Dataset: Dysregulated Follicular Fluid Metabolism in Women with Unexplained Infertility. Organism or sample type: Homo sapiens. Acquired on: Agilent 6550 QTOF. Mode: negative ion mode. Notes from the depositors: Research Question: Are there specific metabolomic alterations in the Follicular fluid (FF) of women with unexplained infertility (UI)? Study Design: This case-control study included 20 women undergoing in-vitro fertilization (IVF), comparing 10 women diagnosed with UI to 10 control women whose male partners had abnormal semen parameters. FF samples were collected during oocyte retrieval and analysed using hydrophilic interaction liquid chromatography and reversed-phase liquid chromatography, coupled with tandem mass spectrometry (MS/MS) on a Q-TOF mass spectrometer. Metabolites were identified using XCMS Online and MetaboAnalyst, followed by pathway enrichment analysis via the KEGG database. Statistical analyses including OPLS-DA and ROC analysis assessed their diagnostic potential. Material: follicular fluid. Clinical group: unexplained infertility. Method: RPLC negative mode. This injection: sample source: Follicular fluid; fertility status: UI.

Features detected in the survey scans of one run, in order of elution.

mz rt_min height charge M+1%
167.8327 17.18 5.8e2 - -
266.7909 17.18 5.8e2 - -
159.8734 17.19 1.8e3 - -
240.9865 17.19 7.6e2 - -
145.8585 17.19 6.9e2 - -
206.8652 17.19 5.9e2 - -
126.9991 17.19 5.1e2 - -
441.6740 17.19 5.0e2 - -
284.2623 17.19 4.0e2 - -
120.9862 17.19 3.8e2 - -
286.9861 17.25 4.9e2 - -
272.8314 17.25 4.5e2 - -
300.8243 17.25 4.4e2 - -
154.9236 17.26 1.5e3 - -
246.9694 17.26 5.5e2 - -
245.8824 17.26 3.1e2 - -
120.8931 17.28 3.6e2 - -
415.6416 17.28 2.7e2 - -
138.9174 17.32 1.4e3 - -
262.8515 17.32 1.1e3 - -
170.8885 17.32 6.0e2 - -
106.9883 17.32 4.8e2 - -
327.8173 17.32 4.1e2 - -
202.8243 17.32 3.9e2 - -
237.9952 17.32 3.8e2 - -
149.9799 17.34 1.2e3 - -
264.8491 17.34 1.2e3 - -
260.7807 17.34 6.0e2 - -
224.9843 17.34 5.0e2 - -
167.9895 17.34 4.4e2 - -
190.0102 17.34 3.3e2 - -
122.9814 17.35 1.9e3 - -
186.9520 17.35 1.9e3 - -
150.8841 17.35 1.6e3 - -
156.9203 17.35 1.1e3 - -
268.9805 17.35 4.9e2 - -
147.9830 17.35 4.7e2 - -
151.9157 17.35 4.2e2 - -
146.9352 17.35 4.0e2 - -
150.9767 17.37 4.3e3 - -
